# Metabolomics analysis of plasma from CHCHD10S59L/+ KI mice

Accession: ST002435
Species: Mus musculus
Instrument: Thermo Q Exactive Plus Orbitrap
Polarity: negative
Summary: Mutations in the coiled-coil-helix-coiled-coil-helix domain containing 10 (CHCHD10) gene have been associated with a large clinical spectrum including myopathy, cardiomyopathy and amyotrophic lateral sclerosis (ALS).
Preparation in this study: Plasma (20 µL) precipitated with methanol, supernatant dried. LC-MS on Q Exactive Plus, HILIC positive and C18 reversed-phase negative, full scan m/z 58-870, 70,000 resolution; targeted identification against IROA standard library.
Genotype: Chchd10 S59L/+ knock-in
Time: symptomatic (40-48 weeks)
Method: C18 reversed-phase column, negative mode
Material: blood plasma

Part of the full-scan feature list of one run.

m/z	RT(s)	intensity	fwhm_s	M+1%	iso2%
509.114	831	7.1e4	24	-	-
494.970	831	8.2e4	6	-	-
115.887	831	1.2e5	4	-	-
489.284	831	7.3e4	3	-	-
645.090	831	5.4e4	2	-	-
171.102	832	2.1e5	3	-	-
628.874	832	6.8e4	11	-	-
516.898	832	6.6e4	11	-	-
560.887	832	6.3e4	7	-	-
320.891	832	1.5e5	20	-	-
662.825	832	5.7e4	16	-	-
283.101	833	1.2e5	9	-	-
719.860	833	5.8e4	6	-	-
459.274	833	1.0e5	3	-	-
441.893	833	6.2e4	3	-	-
206.897	833	6.1e4	2	-	-
100.932	833	2.4e5	3	-	-
848.815	833	1.0e5	4	-	-
834.615	833	6.4e4	10	-	-
305.918	833	5.3e4	3	-	-
326.270	834	2.2e5	3	-	-
146.922	834	1.0e5	6	-	-
634.891	834	6.4e4	3	-	-
343.995	834	5.3e4	8	-	-
157.086	834	1.7e5	3	-	-
263.052	834	5.5e4	3	-	-
405.302	834	1.2e5	3	-	-
115.952	834	1.2e5	4	-	-
383.281	834	5.9e4	4	-	-
313.239	835	9.9e4	4	-	-
171.138	835	6.0e4	2	-	-
114.989	835	2.3e5	14	-	-
365.231	835	8.9e4	3	-	-
528.845	835	6.7e4	3	-	-
332.922	835	5.9e4	13	-	-
148.938	835	5.7e4	29	-	-
407.248	835	7.6e4	5	-	-
183.011	835	5.7e4	22	-	-
309.102	835	5.5e4	13	-	-
345.265	836	5.5e4	4	-	-
450.331	836	1.9e5	5	-	-
360.975	836	5.9e4	2	-	-
234.912	836	5.6e4	9	-	-
439.344	836	8.0e4	6	-	-
657.890	836	5.3e4	11	-	-
517.315	836	1.4e5	5	-	-
115.887	836	1.2e5	4	-	-
112.953	836	6.1e4	5	-	-
277.067	836	5.7e4	12	-	-
279.127	837	1.5e5	11	-	-
146.922	837	9.2e4	3	-	-
507.150	837	1.4e5	3	-	-
575.138	837	1.1e5	4	-	-
439.163	837	1.0e5	4	-	-
364.939	837	6.3e4	9	-	-
341.143	838	1.9e5	4	22	-
437.328	838	1.9e5	4	29	-
371.176	838	1.2e5	3	-	-
643.126	838	1.1e5	3	-	-
146.922	838	9.4e4	6	-	-
387.115	838	9.4e4	5	-	-
309.205	838	8.0e4	4	-	-
711.113	838	7.9e4	4	-	-
828.577	838	7.2e4	9	-	-
370.146	838	7.1e4	4	-	-
466.875	838	6.8e4	3	-	-
328.167	838	6.7e4	10	-	-
637.109	838	6.2e4	2	-	-
581.155	838	5.6e4	4	-	-
305.918	838	5.6e4	2	-	-
391.143	838	8.0e4	3	-	-
445.180	838	6.4e4	5	-	-
377.193	838	9.2e4	4	-	-
232.931	838	6.1e4	9	-	-
763.405	838	6.0e4	8	-	-
505.316	838	5.8e4	3	-	-
844.609	838	5.3e4	3	-	-
354.204	838	5.3e4	6	-	-
457.318	839	6.6e4	8	-	-
807.220	839	6.1e4	9	-	-
717.130	839	5.6e4	3	-	-
339.216	839	1.0e5	13	-	-
513.168	839	9.0e4	4	-	-
429.196	839	6.5e4	3	-	-
111.008	839	5.3e4	4	-	-
115.954	840	1.0e5	3	-	-
645.855	840	6.1e4	5	-	-
570.847	840	5.3e4	6	-	-
116.915	840	1.5e5	2	-	-
325.170	840	8.1e4	10	-	-
409.237	840	6.9e4	4	-	-
112.953	840	5.9e4	7	-	-
128.958	840	5.8e4	22	-	-
439.201	840	5.8e4	2	-	-
449.292	840	6.3e4	13	-	-
714.844	840	6.0e4	6	-	-
115.887	841	1.2e5	4	-	-
307.159	841	1.2e5	10	-	-
547.221	841	6.1e4	1	-	-
553.238	841	1.4e5	2	-	-
